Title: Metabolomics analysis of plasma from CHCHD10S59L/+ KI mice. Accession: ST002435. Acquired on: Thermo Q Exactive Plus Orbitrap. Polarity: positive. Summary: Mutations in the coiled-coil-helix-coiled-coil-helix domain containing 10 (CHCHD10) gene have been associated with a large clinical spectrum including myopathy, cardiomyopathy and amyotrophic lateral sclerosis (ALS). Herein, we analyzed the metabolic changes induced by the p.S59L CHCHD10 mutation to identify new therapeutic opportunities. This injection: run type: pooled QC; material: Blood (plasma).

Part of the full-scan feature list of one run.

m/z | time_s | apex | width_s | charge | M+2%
315.081 | 846 | 1.4e7 | 12 | 1 | -
156.077 | 846 | 1.2e7 | 5 | 1 | -
110.072 | 846 | 4.9e6 | 5 | 1 | -
263.088 | 848 | 5.4e6 | 16 | 1 | -
235.093 | 848 | 4.2e6 | 34 | 1 | -
205.082 | 848 | 4.7e6 | 26 | 1 | -
175.119 | 848 | 7.6e6 | 4 | 1 | -
185.056 | 849 | 2.6e7 | 4 | 1 | 1
182.986 | 852 | 5.8e6 | 3 | 1 | -
141.959 | 852 | 3.9e6 | 2 | 1 | -
288.156 | 858 | 1.7e7 | 5 | 1 | 1
109.077 | 859 | 6.5e6 | 11 | 1 | -
126.103 | 860 | 9.2e6 | 11 | 1 | -
240.100 | 871 | 5.0e6 | 5 | 1 | -
133.098 | 873 | 1.7e7 | 6 | 1 | 1
115.087 | 873 | 5.1e6 | 6 | 1 | -
70.066 | 873 | 5.0e6 | 6 | - | -
116.071 | 873 | 2.1e7 | 6 | - | -
309.166 | 873 | 5.4e6 | 13 | 1 | 3
182.986 | 876 | 5.0e6 | 1 | - | -
141.959 | 876 | 4.9e6 | 1 | - | -
141.959 | 878 | 5.4e6 | 1 | 1 | -
182.986 | 878 | 9.2e6 | 1 | - | -
295.151 | 878 | 8.8e6 | 11 | 1 | 2
130.087 | 881 | 5.3e7 | 14 | 1 | -
84.082 | 881 | 1.3e7 | 7 | - | -
256.095 | 881 | 5.3e6 | 6 | 1 | 1
147.113 | 881 | 1.1e8 | 14 | - | -
148.116 | 882 | 7.5e6 | 8 | - | -
203.151 | 884 | 9.6e6 | 6 | 1 | -
182.986 | 889 | 9.2e6 | 3 | - | -
141.959 | 889 | 6.1e6 | 3 | - | -
141.959 | 893 | 7.8e6 | 3 | 1 | 13
182.986 | 897 | 1.1e7 | 5 | 1 | 25
170.093 | 899 | 7.5e7 | 10 | 1 | -
124.087 | 899 | 1.8e7 | 10 | 1 | -
203.151 | 903 | 3.6e7 | 6 | - | -
309.166 | 905 | 1.4e7 | 12 | 1 | -
191.139 | 905 | 7.1e6 | 11 | 1 | -
293.099 | 916 | 2.5e8 | 43 | 1 | 2
